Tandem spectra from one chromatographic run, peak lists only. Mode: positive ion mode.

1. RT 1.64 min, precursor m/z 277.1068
194.906 10
199.096 17
212.915 18
216.935 11
234.949 12
235.021 15
237.065 17
248.920 18
249.048 12
257.967 8
258.926 11
258.989 18
259.057 17
266.988 15
277.104 100

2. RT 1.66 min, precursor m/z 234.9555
87.043 27
198.931 17
203.999 4
215.066 30
216.941 18
234.952 100

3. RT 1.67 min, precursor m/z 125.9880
85.016 9
89.963 21
89.983 22
97.010 52
99.004 100
106.990 17
108.045 18
117.015 22

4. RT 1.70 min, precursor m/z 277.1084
149.018 43
183.058 100
185.015 68
212.915 50
219.058 85
230.929 72
231.112 66
238.967 49
248.939 35
249.025 50
249.086 79
257.963 78
266.960 76
275.277 63

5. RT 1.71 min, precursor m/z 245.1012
174.048 17
204.028 12
245.099 100

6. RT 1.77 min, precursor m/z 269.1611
133.082 41
145.085 30
146.091 18
151.095 23
151.112 20
156.029 30
181.106 8
198.927 44
216.939 33
218.113 16
223.155 18
232.972 24
239.148 19
245.118 23
251.144 19
252.980 17
269.161 100

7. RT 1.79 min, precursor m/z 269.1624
82.947 19
89.062 27
133.084 27
145.088 46
151.094 16
163.095 36
171.128 17
177.114 17
189.116 26
216.937 21
229.070 20
234.954 41
239.144 38
252.028 12
252.961 18
269.159 100

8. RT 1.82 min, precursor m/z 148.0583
81.069 12
106.973 18
126.043 20
139.051 100

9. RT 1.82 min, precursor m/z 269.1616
105.082 15
107.068 18
161.127 3
207.129 28
234.955 58
239.149 61
252.965 28
269.161 100

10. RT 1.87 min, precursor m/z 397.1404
160.991 5
175.030 7
189.043 11
207.047 7
227.055 5
234.076 5
240.143 6
257.088 7
263.083 16
281.088 5
282.890 8
292.162 6
308.907 4
351.135 100
351.184 7
352.130 4
353.062 4
375.211 7

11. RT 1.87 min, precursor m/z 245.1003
158.098 10
194.910 11
209.930 15
216.968 9
227.085 7
227.206 16
245.102 100

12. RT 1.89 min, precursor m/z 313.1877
101.063 52
101.102 13
133.083 14
157.081 11
177.110 10
207.120 12
215.896 15
216.121 12
217.070 9
253.908 14
288.934 16
293.931 10
295.225 15
308.912 5
311.251 6
313.192 100

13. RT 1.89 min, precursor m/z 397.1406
163.029 4
215.060 5
263.083 19
290.897 4
307.108 18
309.101 6
317.949 4
351.133 100
351.271 7
352.138 18
360.926 5

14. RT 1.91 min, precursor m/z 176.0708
85.027 6
141.047 14
142.988 14
154.059 33
155.024 7
156.976 5
158.005 5
164.045 8
166.034 10
176.068 100

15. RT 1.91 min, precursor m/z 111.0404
79.015 30
90.523 34
97.031 28
98.513 100

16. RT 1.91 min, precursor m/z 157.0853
84.959 4
102.971 3
123.082 4
138.993 4
157.084 100

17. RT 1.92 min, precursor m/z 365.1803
115.074 4
202.944 9
214.162 9
291.089 7
300.865 4
303.109 6
303.142 2
303.174 8
321.936 5
326.015 3
348.914 7
362.851 2
365.176 100

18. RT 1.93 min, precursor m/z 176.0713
87.045 5
106.992 6
117.967 5
138.957 3
152.926 1
154.055 11
158.977 1
169.929 6
170.115 3
176.072 100

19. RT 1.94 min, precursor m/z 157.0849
95.087 14
98.976 8
130.119 2
157.083 100

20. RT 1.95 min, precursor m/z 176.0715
100.987 3
132.043 4
135.974 5
138.963 4
146.962 3
154.057 23
156.957 3
163.031 4
176.070 100

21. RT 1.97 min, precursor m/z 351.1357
145.019 21
157.019 15
219.056 26
225.132 4
238.090 12
277.103 9
290.889 21
297.982 23
307.106 35
307.151 23
313.201 21
322.910 18
326.048 17
351.136 100

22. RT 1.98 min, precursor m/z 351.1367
98.064 19
101.013 13
147.094 17
175.031 21
190.998 10
195.015 17
207.058 12
208.029 15
223.109 16
263.081 29
268.923 12
282.908 14
287.110 11
308.108 18
329.029 16
343.020 12
349.184 20
351.133 100

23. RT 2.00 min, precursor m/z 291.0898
98.972 14
123.045 80
124.054 30
139.040 100
147.046 9
151.046 28
165.053 5
206.030 30
220.128 16
235.053 24
243.020 29
249.084 20
266.906 32
274.033 21
274.916 27

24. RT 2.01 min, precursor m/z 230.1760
95.075 50
95.855 30
112.111 91
113.073 67
140.109 100
158.118 45
192.964 46
195.912 48
208.979 52
209.127 46
211.996 55

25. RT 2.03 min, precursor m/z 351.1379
101.055 12
181.034 15
193.037 13
263.078 28
265.083 8
269.101 9
270.104 11
273.062 16
281.096 9
309.314 4
322.385 17
331.102 12
331.889 16
333.302 18
334.855 10
335.069 8
349.192 26
351.137 100

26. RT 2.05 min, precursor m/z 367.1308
189.047 6
207.052 5
233.070 8
251.082 20
277.099 13
321.122 100
321.175 4
322.126 21
365.179 6

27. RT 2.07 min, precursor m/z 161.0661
84.961 2
100.989 3
101.995 1
104.030 3
113.039 2
117.041 2
122.039 2
125.094 1
125.985 2
126.045 3
127.045 1
137.010 1
139.052 27
140.057 4
143.997 1
144.925 1
148.058 5
161.065 100

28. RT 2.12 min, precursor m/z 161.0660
84.957 2
95.023 1
97.970 1
100.988 2
104.022 1
104.031 2
108.959 1
113.035 1
117.039 2
125.985 2
126.045 9
139.053 18
140.062 2
143.996 2
145.018 3
148.057 7
148.135 1
161.066 100

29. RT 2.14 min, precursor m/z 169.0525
87.952 24
116.969 19
148.019 24
151.038 14
162.003 16
169.051 100

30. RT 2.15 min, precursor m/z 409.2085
254.956 2
321.122 1
323.833 2
333.182 3
341.176 2
344.803 2
351.868 2
359.913 1
368.887 2
369.379 3
371.026 2
373.904 2
387.081 2
388.912 2
407.183 2
409.204 100

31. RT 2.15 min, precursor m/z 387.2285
132.970 35
137.055 29
211.056 27
225.143 21
226.150 30
254.152 28
284.048 29
292.907 60
314.865 25
315.853 19
324.149 22
334.866 24
350.882 24
359.243 29
362.224 24
370.892 34
385.289 27
387.224 100

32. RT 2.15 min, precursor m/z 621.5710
161.064 69
245.933 54
247.910 53
251.082 51
280.085 53
312.070 80
331.955 49
343.826 59
395.047 60
461.298 83
490.796 64
504.810 61
523.959 62
539.993 100
542.768 59
561.967 69
601.964 56
615.527 79

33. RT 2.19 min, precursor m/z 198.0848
119.037 3
125.060 2
141.054 2
151.026 2
154.057 4
158.060 2
167.066 4
173.014 1
174.975 2
175.033 6
176.072 15
178.091 3
181.038 1
181.086 2
189.035 2
189.051 3
194.043 3
198.084 100

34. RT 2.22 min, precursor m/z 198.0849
96.992 1
123.038 1
145.053 2
154.060 6
155.058 2
157.105 1
158.115 1
163.026 1
167.023 1
174.986 5
175.023 1
176.070 15
189.040 1
193.033 2
198.083 100

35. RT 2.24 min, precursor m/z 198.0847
104.029 3
126.044 4
145.055 4
151.033 2
153.052 2
154.056 3
163.027 2
167.063 5
170.961 3
171.030 2
174.982 2
175.029 2
176.070 17
176.978 3
178.065 2
189.044 2
191.054 3
198.084 100

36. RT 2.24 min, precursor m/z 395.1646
151.097 12
155.068 11
188.009 16
189.044 10
229.131 12
245.871 13
289.092 10
301.191 15
307.102 10
315.090 10
323.140 8
352.134 5
375.156 9
391.735 8
393.319 6
395.162 100

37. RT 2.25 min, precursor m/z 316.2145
102.094 43
103.095 35
149.042 16
169.047 21
182.057 5
194.061 25
201.036 21
209.076 21
226.951 42
249.023 21
256.162 16
266.952 15
270.882 17
274.051 26
281.104 9
299.182 6
300.141 5
316.218 100

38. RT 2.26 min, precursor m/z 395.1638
145.022 22
193.040 20
239.151 14
267.137 14
285.048 14
289.082 18
307.101 12
320.139 6
339.880 23
350.181 10
351.125 15
359.248 12
376.087 25
384.803 4
395.160 100

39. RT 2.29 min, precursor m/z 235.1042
117.090 9
154.060 7
160.059 26
161.063 7
171.076 2
176.080 8
182.070 36
186.018 2
189.045 8
198.932 13
204.147 4
209.064 8
213.083 4
216.935 8
217.039 8
225.067 4
235.101 100

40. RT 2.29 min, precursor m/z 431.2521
81.036 6
89.064 9
104.062 6
145.086 10
207.123 13
225.136 6
263.080 6
305.372 5
327.210 7
332.865 6
337.963 8
350.979 6
371.002 6
377.173 6
383.082 5
395.158 16
395.423 6
431.248 100

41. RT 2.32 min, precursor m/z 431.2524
95.048 9
107.073 13
133.087 22
137.081 9
145.085 9
193.103 8
207.130 17
257.051 9
263.163 9
324.125 8
327.211 10
365.152 11
366.165 10
369.130 11
379.961 11
413.238 10
429.105 9
431.252 100

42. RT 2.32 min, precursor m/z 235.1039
145.050 23
154.056 28
160.059 100
173.052 23
173.090 24
181.032 22
182.069 88
189.052 32
235.105 74

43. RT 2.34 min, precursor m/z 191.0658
116.972 40
162.012 9
173.018 34
174.989 36
176.992 31
179.002 100

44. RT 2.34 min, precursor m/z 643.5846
155.976 11
183.078 100
263.095 10
325.101 18
355.297 10
381.819 13
393.148 15
395.040 6
407.001 9
419.957 12
478.765 6
484.102 10
495.476 8
529.940 13
597.314 7
616.815 8
630.583 14
641.346 10

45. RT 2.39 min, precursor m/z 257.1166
154.060 11
160.057 6
176.071 4
182.071 6
191.083 4
193.038 3
198.930 3
202.103 4
204.082 14
205.940 5
211.043 2
212.100 4
231.049 3
235.044 3
235.102 12
243.074 3
245.090 3
257.114 100

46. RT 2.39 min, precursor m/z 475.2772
133.084 23
133.118 12
145.084 13
168.975 8
177.109 11
181.111 9
195.126 11
263.145 9
343.826 15
393.109 14
398.853 8
401.243 10
402.900 9
411.992 12
420.832 9
446.854 9
453.882 15
475.276 100

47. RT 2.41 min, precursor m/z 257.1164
89.058 4
102.095 7
145.055 8
160.064 11
167.069 12
182.070 19
202.232 4
204.087 14
205.086 5
208.933 4
231.054 6
235.104 10
238.150 5
239.151 4
245.071 5
251.080 5
254.968 4
257.116 100

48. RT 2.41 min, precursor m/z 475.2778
101.061 16
133.087 21
139.071 7
145.090 10
146.022 8
189.113 9
207.132 9
219.123 7
251.147 7
269.155 10
293.892 11
307.187 9
317.102 7
389.893 7
414.436 9
428.223 7
449.479 12
475.276 100

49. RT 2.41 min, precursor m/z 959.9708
355.125 13
417.282 12
569.030 13
605.608 12
710.280 11
741.843 6
816.661 15
905.692 14
926.485 11
959.974 100

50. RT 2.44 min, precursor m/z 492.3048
135.039 17
205.097 36
206.912 24
251.152 20
263.153 17
267.114 17
269.175 22
303.825 18
325.046 24
333.141 22
349.179 18
351.365 17
381.842 24
435.218 26
446.847 17
462.055 21
475.271 100
492.309 19

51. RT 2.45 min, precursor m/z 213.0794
112.018 11
138.033 47
149.942 14
150.021 6
160.051 25
178.934 12
190.068 7
193.950 2
195.117 7
204.074 17
205.015 35
213.076 100

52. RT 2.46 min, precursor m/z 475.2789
89.059 26
133.082 39
145.082 38
251.147 38
255.988 28
261.124 32
293.883 34
307.188 34
329.105 32
334.943 38
337.047 29
372.276 28
376.864 34
380.080 35
409.174 100
410.163 40
427.206 37
447.848 38

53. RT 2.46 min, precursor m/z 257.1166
95.069 3
101.056 12
160.060 15
167.064 17
176.068 16
189.074 23
202.105 4
204.078 22
214.924 8
230.079 15
234.933 12
234.955 16
240.915 15
248.112 4
254.955 20
257.115 100

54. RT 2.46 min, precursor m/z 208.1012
111.047 24
133.090 34
134.939 26
155.071 42
161.009 31
162.051 31
163.030 8
163.067 43
168.998 27
170.968 28
181.037 26
185.074 8
188.973 19
193.063 75
198.097 100
208.098 28

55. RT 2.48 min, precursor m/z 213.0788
131.005 15
132.007 21
138.029 18
149.963 22
152.985 15
156.045 26
160.051 21
160.987 8
170.007 13
184.074 26
186.037 17
195.129 23
196.124 15
203.998 26
205.017 13
206.037 16
208.132 16
213.079 100

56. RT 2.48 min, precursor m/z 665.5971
183.078 8
189.048 8
205.092 100
206.093 13
233.067 4
321.065 4
359.250 5
393.224 6
468.335 4
494.306 6
518.750 5
550.808 5
562.630 4
587.955 6
626.135 4
630.500 4

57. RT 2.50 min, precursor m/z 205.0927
139.054 3
161.065 23
170.008 1
174.087 6
183.075 22
183.132 4
188.136 2
188.975 2
189.049 3
205.091 100

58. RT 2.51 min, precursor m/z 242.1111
138.014 2
154.054 13
159.011 5
167.064 8
174.090 2
177.045 5
187.016 7
189.080 6
193.039 2
198.087 17
200.945 7
220.100 14
221.091 6
222.088 2
227.146 4
242.110 100

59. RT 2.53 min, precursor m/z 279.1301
160.056 6
166.085 4
167.064 24
182.070 22
189.074 12
198.084 10
201.113 5
204.085 52
205.085 12
207.083 4
211.097 11
222.927 9
226.093 20
248.105 9
257.122 12
263.084 17
277.106 4
279.128 100

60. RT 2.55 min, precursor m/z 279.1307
86.096 5
160.059 5
166.086 5
167.065 10
182.070 10
189.075 17
204.087 30
204.118 5
226.094 5
227.101 6
230.932 5
235.094 8
248.106 10
248.938 4
251.077 9
261.125 7
271.918 5
279.127 100

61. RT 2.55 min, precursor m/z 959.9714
289.066 13
308.924 9
413.351 19
433.316 12
443.042 15
483.168 7
504.160 8
719.364 8
732.930 8
770.644 12
772.800 8
897.936 7
903.051 8
944.194 8
944.467 8
957.955 7
958.039 9
959.964 100

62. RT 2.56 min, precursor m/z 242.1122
95.087 15
97.081 2
167.062 39
177.054 19
178.998 11
185.032 8
220.094 15
222.099 11
242.109 100

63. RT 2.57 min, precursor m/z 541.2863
182.065 5
185.091 5
233.053 6
317.935 5
367.105 11
390.840 8
453.205 9
453.952 6
484.789 5
493.160 6
498.990 6
508.013 5
510.180 6
519.509 6
523.570 6
527.493 6
538.295 7
541.286 100

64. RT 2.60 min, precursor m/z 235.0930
134.962 10
138.035 27
147.040 18
160.044 18
165.020 16
179.000 11
180.013 16
182.060 28
198.931 10
205.009 23
212.131 3
212.158 3
222.019 8
223.043 10
231.033 21
235.093 100

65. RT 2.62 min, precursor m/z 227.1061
100.992 1
126.045 2
139.054 2
148.061 2
161.069 8
163.027 2
174.069 4
183.080 4
189.044 3
200.945 1
205.091 22
206.094 4
207.050 3
207.975 1
209.031 1
227.106 100

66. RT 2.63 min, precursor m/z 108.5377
98.513 100

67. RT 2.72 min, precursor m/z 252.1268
89.060 8
153.953 9
175.941 7
177.110 10
193.039 7
193.063 14
198.932 27
204.912 11
213.083 10
219.085 8
220.081 7
229.095 8
232.924 8
234.953 100
235.951 13
237.061 10
248.941 10
250.124 7

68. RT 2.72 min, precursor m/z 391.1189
149.026 24
152.988 25
167.042 25
181.086 24
208.979 29
217.086 22
219.017 41
249.115 38
255.035 21
265.077 23
290.897 24
343.043 21
348.878 23
371.147 22
375.183 31
382.109 23
389.247 24
391.114 100

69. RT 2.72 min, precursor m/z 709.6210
178.107 31
219.020 17
233.087 24
249.119 100
250.118 31
421.029 32
452.141 16
452.956 25
487.314 28
537.065 17
563.998 30
605.711 18
622.042 17
630.525 18
660.178 21
667.267 18
677.997 21
682.574 18

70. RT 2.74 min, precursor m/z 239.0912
103.074 4
176.807 2
180.061 6
186.940 3
196.199 2
239.090 100

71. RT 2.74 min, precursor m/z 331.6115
98.972 88
149.061 67
167.066 38
181.023 49
187.045 37
187.078 61
189.092 42
224.073 51
234.080 36
260.086 37
276.050 38
293.125 79
303.195 37
312.925 56
320.103 100
320.246 38
322.097 39
329.105 41

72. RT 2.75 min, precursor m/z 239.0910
95.085 2
179.001 5
181.087 5
221.071 5
239.089 100

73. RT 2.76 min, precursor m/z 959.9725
298.152 12
369.223 20
392.113 11
499.197 15
545.973 15
597.044 12
662.090 16
693.674 12
712.962 10
726.657 10
781.589 19
784.668 22
841.036 11
845.195 13
867.205 17
950.030 18
957.980 14
959.962 100

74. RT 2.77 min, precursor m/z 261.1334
149.014 4
182.068 7
202.895 11
206.942 7
219.049 4
239.941 8
243.225 8
254.963 7
261.131 100

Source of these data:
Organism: Homo sapiens
Mass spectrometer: maXis
Study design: Skin swabs from healthy women were analysed by LC-MS/MS to study chemical changes on facial skin relevant to a beauty product. Samples come from several skin sites (A and B series, sites 01-03) across panelists and plates, with blanks and a reference personal care product.
Extract: ethanol-water 1:1
Clinical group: healthy
Method: C18 reverse phase, ESI positive, maXis
Material: facial skin swab
Title: Shiseido skin samples
Accession: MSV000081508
